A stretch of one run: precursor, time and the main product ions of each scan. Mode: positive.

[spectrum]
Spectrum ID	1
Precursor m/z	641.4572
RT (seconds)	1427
#mass/charge	norm. int.
259.239	4436
287.238	3926
291.232	2207
305.247	9053
319.223	10000
320.223	2859
595.466	4832
596.473	2380
623.461	8638
624.467	4080

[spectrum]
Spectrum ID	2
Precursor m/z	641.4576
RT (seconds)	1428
#mass/charge	norm. int.
135.115	3459
259.241	5166
287.235	3469
305.245	9058
319.226	10000
577.475	2783
595.472	2842
596.458	2773
623.464	8188
624.464	5625

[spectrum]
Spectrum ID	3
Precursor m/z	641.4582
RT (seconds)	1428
#mass/charge	norm. int.
259.239	4304
287.239	3044
291.236	2450
305.246	6655
319.224	10000
577.470	2103
595.465	6733
596.485	2488
623.463	9644
624.462	4639

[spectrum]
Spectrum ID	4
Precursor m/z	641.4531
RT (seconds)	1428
#mass/charge	norm. int.
259.239	3860
287.231	2749
291.227	2878
305.244	4736
319.224	8223
320.232	2529
577.454	2944
595.467	4387
623.460	10000
624.473	2854

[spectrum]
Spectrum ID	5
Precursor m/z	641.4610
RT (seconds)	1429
#mass/charge	norm. int.
259.241	5361
287.231	1741
303.233	2213
305.246	4192
319.224	6152
577.458	2100
595.476	3562
596.471	2188
623.463	10000
624.466	4812

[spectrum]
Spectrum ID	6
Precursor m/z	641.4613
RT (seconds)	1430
#mass/charge	norm. int.
121.099	3220
259.245	3452
303.229	3201
305.252	3232
319.224	8799
320.234	1990
578.464	2190
595.472	3389
623.455	10000
624.467	4526

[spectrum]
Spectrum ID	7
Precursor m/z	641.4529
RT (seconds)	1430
#mass/charge	norm. int.
259.242	4626
303.234	2676
305.247	4250
319.223	7798
320.230	2808
577.463	2698
595.467	3855
623.456	10000
623.554	3193
624.467	4250

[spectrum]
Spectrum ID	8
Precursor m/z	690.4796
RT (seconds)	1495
#mass/charge	norm. int.
81.069	3062
95.088	2832
105.071	3110
107.085	2542
133.100	2043
135.114	2134
161.132	6821
203.177	3967
219.172	10000
220.180	2163

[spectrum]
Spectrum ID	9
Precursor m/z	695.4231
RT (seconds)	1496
#mass/charge	norm. int.
287.122	2426
303.116	2323
305.134	10000
306.140	2344
399.282	4380
400.291	2344
413.307	2374
415.325	1392
431.317	1996
523.302	1300

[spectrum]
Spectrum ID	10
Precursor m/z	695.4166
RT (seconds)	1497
#mass/charge	norm. int.
259.125	1158
303.117	2537
305.134	10000
306.134	1555
331.220	3252
399.283	5161
400.295	1499
413.303	2656
414.311	1356
431.313	2856

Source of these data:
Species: Eremophila rotundifolia
Acquired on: micrOTOF-Q II
Sample: material: leaf extract; phylogenetic clade: h11; setting: eremean
Dataset: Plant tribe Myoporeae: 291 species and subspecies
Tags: Eremophila, Scrophulariaceae, Myoporeae, diterpenoid, serrulatane, viscidane
Accession: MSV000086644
